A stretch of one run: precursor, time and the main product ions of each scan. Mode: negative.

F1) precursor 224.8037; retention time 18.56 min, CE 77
peak_mz,Rel. Int.
73.0083,0.193
87.0731,0.192
126.9052,0.537
224.8031,1.000

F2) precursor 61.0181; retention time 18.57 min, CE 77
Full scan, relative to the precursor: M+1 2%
peak_mz,Rel. Int.
60.9932,0.006
61.0182,1.000

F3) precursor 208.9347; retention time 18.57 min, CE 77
peak_mz,Rel. Int.
50.0799,0.845
54.8926,0.847
54.9506,1.000
61.8862,0.826
62.9886,0.850
68.0561,0.954
68.9588,0.843
99.0615,0.909
106.0129,0.897
119.1270,0.982
121.1583,0.820
130.9263,0.884
147.0877,0.994
168.8548,0.865
172.8061,0.847
175.8092,0.912
179.0580,0.910
186.1491,0.886

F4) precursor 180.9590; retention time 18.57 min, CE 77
peak_mz,Rel. Int.
62.5462,0.327
63.7852,0.356
64.2303,0.376
78.0311,0.352
79.9575,0.469
165.6345,0.364
174.7447,0.354
180.9596,1.000

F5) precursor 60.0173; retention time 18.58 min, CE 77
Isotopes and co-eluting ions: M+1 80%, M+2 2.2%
peak_mz,Rel. Int.
60.0173,1.000

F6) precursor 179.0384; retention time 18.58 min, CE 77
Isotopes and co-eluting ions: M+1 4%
peak_mz,Rel. Int.
55.2256,0.931
69.4130,0.929
111.1026,1.000
168.9326,0.889

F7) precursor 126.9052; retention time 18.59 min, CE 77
peak_mz,Rel. Int.
63.0444,0.027
101.9055,0.034
126.9053,1.000

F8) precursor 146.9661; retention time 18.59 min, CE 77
peak_mz,Rel. Int.
40.4758,0.031
45.9936,0.038
48.2238,0.028
51.4910,0.033
53.3909,0.029
61.9885,1.000
65.4643,0.030
67.5096,0.030
72.4849,0.031
101.7346,0.031
122.2264,0.035

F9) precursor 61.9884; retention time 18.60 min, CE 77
peak_mz,Rel. Int.
45.9935,0.069
61.9885,1.000

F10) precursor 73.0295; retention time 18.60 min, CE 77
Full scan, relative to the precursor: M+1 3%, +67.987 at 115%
peak_mz,Rel. Int.
41.6140,0.039
73.0297,1.000

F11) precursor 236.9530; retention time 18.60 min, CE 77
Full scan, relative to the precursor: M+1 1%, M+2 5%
peak_mz,Rel. Int.
76.9705,0.039
97.9843,0.036
99.9259,0.368
100.9338,0.041
116.9287,1.000
142.0185,0.034
162.9165,0.042

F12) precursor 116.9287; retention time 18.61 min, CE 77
peak_mz,Rel. Int.
40.7378,0.012
51.6858,0.012
58.7044,0.012
86.8351,0.014
99.9260,0.307
116.9288,1.000

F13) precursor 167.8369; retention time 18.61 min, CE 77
peak_mz,Rel. Int.
61.8573,0.085
123.3202,0.093
132.8682,1.000
165.9068,0.108
167.8364,0.111

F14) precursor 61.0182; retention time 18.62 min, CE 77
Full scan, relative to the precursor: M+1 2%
peak_mz,Rel. Int.
60.9932,0.011
61.0182,1.000

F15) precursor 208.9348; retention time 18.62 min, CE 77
peak_mz,Rel. Int.
57.2901,1.000
58.9431,0.853

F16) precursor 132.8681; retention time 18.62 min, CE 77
peak_mz,Rel. Int.
47.9931,0.064
65.0149,0.109
115.0036,0.116
115.8579,0.060
132.8681,1.000

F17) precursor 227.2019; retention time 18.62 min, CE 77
peak_mz,Rel. Int.
126.9056,0.407
227.2008,1.000

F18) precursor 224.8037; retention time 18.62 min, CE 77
peak_mz,Rel. Int.
96.9747,0.201
126.9054,0.580
222.8234,0.211
224.8040,1.000

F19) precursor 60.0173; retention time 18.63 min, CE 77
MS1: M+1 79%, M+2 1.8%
peak_mz,Rel. Int.
59.9855,0.007
60.0173,1.000

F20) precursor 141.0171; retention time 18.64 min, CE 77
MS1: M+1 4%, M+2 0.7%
peak_mz,Rel. Int.
59.0139,1.000
113.0717,0.028

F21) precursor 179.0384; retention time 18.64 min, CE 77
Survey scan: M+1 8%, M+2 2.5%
peak_mz,Rel. Int.
46.0161,0.885
75.0261,0.914
75.9450,0.884
96.1118,1.000

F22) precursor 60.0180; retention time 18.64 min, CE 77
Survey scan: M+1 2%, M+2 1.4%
peak_mz,Rel. Int.
59.9856,0.007
60.0173,1.000

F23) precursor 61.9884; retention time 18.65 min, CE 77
peak_mz,Rel. Int.
45.9935,0.070
61.9885,1.000

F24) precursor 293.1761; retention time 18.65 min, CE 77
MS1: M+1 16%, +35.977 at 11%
peak_mz,Rel. Int.
67.0540,0.030
71.0140,0.046
96.9603,0.046
129.0160,0.032
142.0901,0.034
147.0465,0.030
157.1367,0.029
192.1158,0.097
220.1472,0.575
221.1549,1.000
236.1058,0.597
236.1345,0.058
293.1795,0.048

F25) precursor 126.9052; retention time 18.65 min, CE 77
peak_mz,Rel. Int.
44.9982,0.039
78.9232,0.030
126.9053,1.000

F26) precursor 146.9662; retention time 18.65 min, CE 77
peak_mz,Rel. Int.
43.2141,0.030
53.7140,0.029
61.9885,1.000

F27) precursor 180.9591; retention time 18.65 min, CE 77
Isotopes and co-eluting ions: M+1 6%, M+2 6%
peak_mz,Rel. Int.
42.1115,0.261
43.5650,0.243
48.8227,0.242
63.3122,0.282
65.3842,0.271
65.4497,0.284
68.5338,0.277
73.9350,0.259
79.9576,0.647
180.9589,1.000

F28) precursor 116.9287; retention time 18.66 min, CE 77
peak_mz,Rel. Int.
50.2546,0.013
53.3469,0.017
74.6340,0.017
76.5514,0.017
99.9260,0.418
115.1076,0.016
116.9287,1.000

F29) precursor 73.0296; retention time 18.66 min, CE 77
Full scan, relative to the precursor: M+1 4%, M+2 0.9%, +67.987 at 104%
peak_mz,Rel. Int.
62.2533,0.044
73.0297,1.000

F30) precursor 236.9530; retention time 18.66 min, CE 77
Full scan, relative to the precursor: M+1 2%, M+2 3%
peak_mz,Rel. Int.
65.2969,0.037
76.9707,0.054
99.9260,0.413
116.9287,1.000

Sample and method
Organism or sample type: Escherichia coli
Acquired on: Thermo Orbitrap Exploris 240
Preparation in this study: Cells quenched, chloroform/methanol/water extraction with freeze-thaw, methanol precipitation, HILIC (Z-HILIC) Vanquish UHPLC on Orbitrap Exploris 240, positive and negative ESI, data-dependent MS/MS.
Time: 2 h
Material: bacterial cell pellet
Strain: clinical isolate
Dose: 4x MIC
Data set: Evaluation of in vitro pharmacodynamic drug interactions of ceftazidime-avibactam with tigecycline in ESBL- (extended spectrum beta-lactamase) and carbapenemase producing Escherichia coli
